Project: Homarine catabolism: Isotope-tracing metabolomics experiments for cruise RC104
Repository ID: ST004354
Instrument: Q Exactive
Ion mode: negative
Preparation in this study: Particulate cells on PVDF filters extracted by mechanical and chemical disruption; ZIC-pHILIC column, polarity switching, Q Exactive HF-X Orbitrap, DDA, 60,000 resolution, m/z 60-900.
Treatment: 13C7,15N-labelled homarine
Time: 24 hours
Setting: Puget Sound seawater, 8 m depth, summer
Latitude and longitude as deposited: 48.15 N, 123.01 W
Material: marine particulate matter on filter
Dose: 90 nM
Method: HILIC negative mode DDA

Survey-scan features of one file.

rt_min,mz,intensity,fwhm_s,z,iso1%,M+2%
18.28,123.0188,4.9e4,22,-,-,-
18.28,164.0456,4.8e4,45,-,-,-
18.28,173.0825,4.5e4,24,-,-,-
18.28,89.0132,4.1e4,9,-,-,-
18.28,174.0664,3.7e4,16,-,-,-
18.28,178.0614,3.6e4,31,-,-,-
18.28,201.0775,3.5e4,9,-,-,-
18.28,119.0602,3.4e4,10,-,-,-
18.28,133.0590,3.3e4,21,-,-,-
18.28,179.0567,2.8e4,34,-,-,-
18.28,176.0821,2.6e4,41,-,-,-
18.28,183.0669,2.5e4,18,-,-,-
18.28,204.0885,2.5e4,9,-,-,-
18.28,164.0820,2.3e4,44,-,-,-
18.28,93.0445,2.3e4,21,-,-,-
18.28,200.0571,2.3e4,62,-,-,-
18.28,95.0602,2.2e4,26,-,-,-
18.28,203.0570,2.1e4,29,-,-,-
18.28,149.0540,2.1e4,28,-,-,-
18.28,155.0353,2.1e4,27,-,-,-
18.28,172.0508,2.0e4,7,-,-,-
18.28,176.0570,2.0e4,17,-,-,-
18.28,143.0352,1.9e4,29,-,-,-
18.28,151.0697,1.8e4,5,-,-,-
18.28,185.0462,1.7e4,16,-,-,-
18.28,119.0351,1.6e4,12,-,-,-
18.28,188.0934,1.5e4,33,-,-,-
18.28,196.0624,1.5e4,10,-,-,-
18.28,141.9653,1.4e4,43,-,-,-
18.30,202.0728,4.6e4,53,-,-,-
18.30,108.0555,4.2e4,35,-,-,-
18.30,216.0885,3.6e4,19,-,-,-
18.30,212.1324,3.0e4,10,-,-,-
18.30,193.0724,2.5e4,48,-,-,-
18.30,117.0446,2.4e4,12,-,-,-
18.30,135.0189,2.3e4,10,-,-,-
18.30,277.8894,1.6e4,16,-,-,-
18.32,107.0368,2.6e4,57,-,-,-
18.32,61.0204,1.4e4,10,-,-,-
18.35,211.2793,3.9e4,9,-,-,-
